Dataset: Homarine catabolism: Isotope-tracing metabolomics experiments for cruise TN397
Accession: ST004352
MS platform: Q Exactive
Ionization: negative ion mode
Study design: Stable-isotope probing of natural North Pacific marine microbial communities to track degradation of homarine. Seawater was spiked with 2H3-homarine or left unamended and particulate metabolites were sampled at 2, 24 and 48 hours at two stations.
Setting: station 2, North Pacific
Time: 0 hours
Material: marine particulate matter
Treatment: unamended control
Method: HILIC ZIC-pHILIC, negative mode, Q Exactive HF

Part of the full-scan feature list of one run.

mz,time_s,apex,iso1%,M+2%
250.1295,675,5.8e4,-,-
112.0393,675,5.6e4,-,-
113.0233,675,5.5e4,-,-
93.0196,675,5.3e4,-,-
94.0400,675,5.0e4,-,-
146.0544,675,4.6e4,-,-
143.0341,675,4.5e4,-,-
132.9834,675,4.4e4,-,-
188.0573,675,4.4e4,-,-
280.1040,675,2.5e5,-,-
76.9868,675,1.5e5,-,-
191.0558,675,1.1e5,-,-
135.9700,675,5.7e4,-,-
171.1384,675,5.2e4,-,-
236.1142,675,5.0e4,-,-
152.9703,675,4.7e4,-,-
210.0592,677,1.2e5,-,-
68.0242,677,7.6e4,-,-
82.9598,677,6.2e4,-,-
80.0106,677,5.2e4,-,-
130.0499,677,4.4e4,-,-
89.0232,678,1.4e5,-,-
237.0614,678,6.0e4,-,-
115.0754,679,3.2e5,-,-
441.0376,679,7.1e4,-,-
195.0505,680,3.4e5,-,-
112.9982,680,1.9e5,-,-
61.0359,680,1.2e5,-,-
228.0697,680,7.2e4,-,-
107.0369,680,6.3e4,-,-
88.0393,681,3.2e5,-,-
61.0044,681,7.8e4,-,-
319.0273,681,6.8e4,-,-
115.0291,681,5.8e4,-,-
178.0616,681,5.4e4,-,-
167.0430,681,5.3e4,-,-
287.1251,681,4.6e4,-,-
131.0453,682,4.8e5,-,-
214.0807,682,9.8e4,-,-
331.1149,683,1.6e5,-,-
118.0499,683,5.9e4,-,-
151.0617,683,4.5e4,-,-
122.0349,684,3.0e5,-,-
127.0502,684,1.6e5,-,-
156.0559,684,7.7e4,-,-
110.0236,684,7.6e4,-,-
162.0778,684,6.8e4,-,-
225.0891,684,5.5e4,-,-
164.0821,684,5.3e4,-,-
61.0087,684,5.0e4,-,-
94.0400,684,4.8e4,-,-
173.0449,685,3.9e5,-,-
92.9588,685,5.6e4,-,-
115.0390,686,2.0e5,-,-
129.0547,687,9.4e4,-,-
219.0506,687,5.3e4,-,-
79.0289,687,4.5e4,-,-
215.0326,687,7.0e4,-,-
243.0987,688,2.2e5,-,-
227.0574,688,5.5e4,-,-
96.0192,688,4.9e4,-,-
205.0721,688,4.7e4,-,-
132.9833,689,5.4e4,-,-
211.9118,689,5.2e4,-,-
97.0396,690,2.2e5,-,-
214.0806,690,9.2e4,-,-
169.0975,690,4.4e4,-,-
146.0544,690,4.4e4,-,-
61.0166,691,5.7e5,-,-
71.0127,692,4.0e5,-,-
61.0172,693,5.1e5,-,-
157.1226,693,1.3e5,-,-
256.0955,694,1.8e5,-,-
197.0216,694,1.7e5,-,-
292.0726,694,1.1e5,-,-
116.0060,694,8.3e4,-,-
78.9579,694,7.7e4,-,-
117.0910,694,6.2e4,-,-
174.0666,694,5.5e4,-,-
99.0440,694,4.7e4,-,-
242.0800,695,1.2e5,-,-
148.9611,695,5.0e4,-,-
140.9647,695,4.6e4,-,-
94.0035,696,7.8e4,-,-
104.0242,696,6.7e4,-,-
84.0272,696,6.6e4,-,-
98.0348,696,6.5e4,-,-
226.0485,696,5.3e4,-,-
205.1594,698,8.6e4,-,-
150.0301,698,5.5e4,-,-
278.0008,699,1.9e5,-,-
134.9596,699,1.1e5,-,-
184.0622,699,6.9e4,-,-
152.9703,699,6.4e4,-,-
96.9837,699,2.2e5,-,-
209.9338,699,1.4e5,-,-
77.9684,699,9.7e4,-,-
61.0368,699,8.4e4,-,-
194.9054,700,2.1e5,-,-
235.9534,700,1.2e5,-,-
233.9240,700,1.1e5,-,-
78.9657,700,1.0e5,-,-
61.0270,700,1.0e5,-,-
134.9723,700,5.2e4,-,-
143.1069,701,1.6e5,-,-
155.9461,701,1.4e5,-,-
312.8991,701,6.1e4,-,-
211.0244,701,6.0e4,-,-
292.8919,702,2.0e5,-,-
311.9019,702,8.4e4,-,-
364.8895,702,8.2e4,-,-
287.9118,702,5.9e4,-,-
211.9308,702,5.5e4,-,-
210.9314,703,5.6e5,-,-
173.9569,703,4.9e5,17,-
310.9023,703,4.7e5,-,-
286.9121,703,3.9e5,-,-
174.9541,703,3.2e5,-,-
288.9091,703,2.1e5,-,-
130.9563,703,1.1e5,-,-
388.0140,703,6.3e4,-,-
157.0114,703,5.7e4,-,-
99.0076,703,4.9e4,-,-
61.0359,704,1.2e5,-,-
194.9394,704,9.9e4,-,-
156.9432,704,9.8e4,-,-
257.9392,705,5.7e4,-,-
117.9277,705,5.2e4,-,-
115.0139,705,4.3e4,-,-
234.9212,706,6.9e4,-,-
109.9410,706,4.4e4,-,-
137.9396,707,1.7e5,-,-
212.9374,707,4.9e4,-,-
80.9156,708,3.8e5,-,-
78.9177,709,4.6e5,-,-
346.0562,709,3.0e5,-,-
283.2645,709,1.1e5,-,-
134.8937,709,1.1e5,-,-
61.0271,709,9.3e4,-,-
162.0778,709,6.2e4,-,-
259.0411,709,6.1e4,-,-
178.0616,709,5.9e4,-,-
169.0976,710,4.3e4,-,-
211.0374,710,4.2e5,-,-
94.0399,710,5.0e4,-,-
95.0240,711,3.2e5,-,-
179.0568,711,7.5e4,-,-
79.0290,711,6.4e4,-,-
151.0617,711,6.3e4,-,-
203.0934,711,5.9e4,-,-
107.0433,712,3.7e5,-,-
123.0553,712,3.4e5,-,-
66.0085,712,3.3e5,-,-
111.0553,712,2.9e5,-,-
124.0506,712,2.7e5,-,-
116.9275,712,2.6e5,-,-
76.9868,712,2.4e5,-,-
116.0244,712,1.1e5,-,-
108.0556,712,1.1e5,-,-
142.0402,712,6.8e4,-,-
122.0349,713,3.7e5,-,-
164.0459,713,8.2e4,-,-
183.0670,713,7.2e4,-,-
100.0029,713,7.2e4,-,-
112.0394,713,6.5e4,-,-
132.0195,713,6.3e4,-,-
137.0459,713,5.7e4,-,-
210.0784,713,5.3e4,-,-
205.0724,713,4.3e4,-,-
188.0559,714,2.7e5,-,-
131.0354,715,4.4e5,-,-
61.0053,715,8.2e4,-,-
225.0891,715,6.9e4,-,-
166.0615,715,6.6e4,-,-
164.0822,715,5.4e4,-,-
397.9888,716,5.9e4,-,-
191.0932,716,4.5e4,-,-
170.9962,717,9.2e4,-,-
214.0797,717,8.7e4,-,-
112.0142,717,4.5e4,-,-
99.0077,717,4.5e4,-,-
61.0011,718,4.3e5,-,-
61.0359,718,1.1e5,-,-
201.0777,718,6.6e4,-,-
74.0235,719,5.2e5,-,-
135.9442,719,4.3e5,-,-
320.0113,719,2.7e5,-,-
171.1384,719,5.5e4,-,-
165.0775,720,9.2e4,-,-
108.0386,720,8.1e4,-,-
158.0464,720,7.9e4,-,-
174.0778,720,5.8e4,-,-
226.8927,720,5.7e4,-,-
167.0569,720,5.1e4,-,-
116.0343,720,5.0e4,-,-
191.0566,720,4.3e4,-,-
237.1243,721,1.1e5,-,-
337.0510,721,5.9e4,-,-
186.0253,722,1.8e5,-,-
315.0692,722,1.7e5,-,-
